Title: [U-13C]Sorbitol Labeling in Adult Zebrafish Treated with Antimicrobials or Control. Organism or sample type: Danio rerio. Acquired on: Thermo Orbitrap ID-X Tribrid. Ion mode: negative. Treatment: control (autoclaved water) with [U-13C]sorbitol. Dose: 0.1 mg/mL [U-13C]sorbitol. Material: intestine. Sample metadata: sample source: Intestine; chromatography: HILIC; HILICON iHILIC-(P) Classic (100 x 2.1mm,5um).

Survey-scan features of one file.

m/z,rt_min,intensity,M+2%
83.025,9.39,1.5e4,-
118.993,9.39,8.8e3,-
134.865,9.39,4.1e3,-
109.041,9.39,4.0e3,-
146.966,9.40,1.0e5,-
302.136,9.40,1.2e4,-
159.066,9.40,4.7e3,-
85.030,9.42,4.0e3,-
135.045,9.42,3.6e3,-
132.868,9.43,9.4e3,-
116.935,9.44,3.7e3,-
103.040,9.46,3.2e4,-
210.065,9.46,4.3e3,-
143.107,9.46,4.2e3,-
99.007,9.46,3.7e3,-
237.084,9.47,1.1e4,-
256.091,9.48,7.1e3,-
104.036,9.48,6.4e3,-
259.066,9.48,5.5e3,-
349.184,9.48,3.6e3,-
195.051,9.49,4.1e4,-
75.009,9.49,7.6e3,-
174.093,9.51,4.7e3,-
174.090,9.51,4.0e3,-
174.093,9.52,3.6e3,-
134.866,9.54,3.6e3,-
242.051,9.55,1.0e4,-
129.019,9.56,3.1e4,-
78.959,9.56,6.0e3,-
146.966,9.57,7.3e4,-
215.032,9.57,1.1e4,33
296.052,9.57,4.7e3,-
94.981,9.58,6.3e4,-
159.030,9.58,1.0e4,-
99.006,9.58,7.3e3,-
156.998,9.58,3.5e3,-
117.019,9.60,5.5e4,-
299.026,9.60,3.7e3,-
96.970,9.61,1.2e4,-
201.025,9.62,8.0e3,-
115.040,9.62,7.3e3,-
78.959,9.62,3.4e3,-
76.970,9.63,5.1e3,-
73.030,9.64,3.2e4,-
267.072,9.64,1.3e4,-
85.029,9.64,6.7e3,-
101.061,9.64,5.6e3,-
141.013,9.64,4.2e3,-
116.035,9.64,4.0e3,-
96.970,9.65,7.6e3,-
135.030,9.65,5.7e3,-
217.003,9.66,4.4e4,-
174.992,9.67,3.8e3,-
121.031,9.68,4.4e3,-
368.038,9.69,7.3e3,-
249.055,9.69,5.1e3,-
156.991,9.70,2.5e4,-
118.051,9.70,9.2e3,-
112.052,9.71,1.4e4,-
146.046,9.71,1.0e4,-
96.970,9.72,8.3e3,-
270.101,9.72,6.2e3,-
349.065,9.72,4.1e3,-
428.059,9.73,1.2e4,-
348.061,9.73,9.9e3,-
409.051,9.73,5.7e3,-
101.025,9.73,5.0e3,-
124.040,9.73,4.0e3,-
158.046,9.73,4.0e3,-
182.989,9.74,9.4e4,-
202.079,9.74,8.7e3,-
129.056,9.74,5.7e3,-
346.046,9.74,4.8e3,-
174.957,9.75,9.9e4,-
248.973,9.75,7.3e3,-
431.033,9.75,4.4e3,-
335.065,9.76,4.2e3,-
106.041,9.76,3.9e3,-
243.009,9.77,6.6e3,-
85.029,9.77,5.1e3,-
162.982,9.78,3.1e4,-
256.236,9.78,3.8e3,-
156.998,9.78,3.4e3,-
130.087,9.79,2.8e4,-
121.031,9.80,4.7e3,-
99.007,9.80,3.9e3,-
147.030,9.81,4.1e4,-
191.019,9.81,1.4e4,-
209.030,9.81,4.2e3,-
125.900,9.82,8.7e4,-
114.936,9.82,4.3e4,-
283.264,9.82,8.9e3,-
75.009,9.82,4.5e3,-
152.002,9.82,4.3e3,-
143.071,9.82,3.5e3,-
255.233,9.83,2.6e4,-
89.026,9.83,4.1e3,-
286.060,9.84,2.0e4,6
116.934,9.84,1.0e4,-
121.029,9.84,5.4e3,-
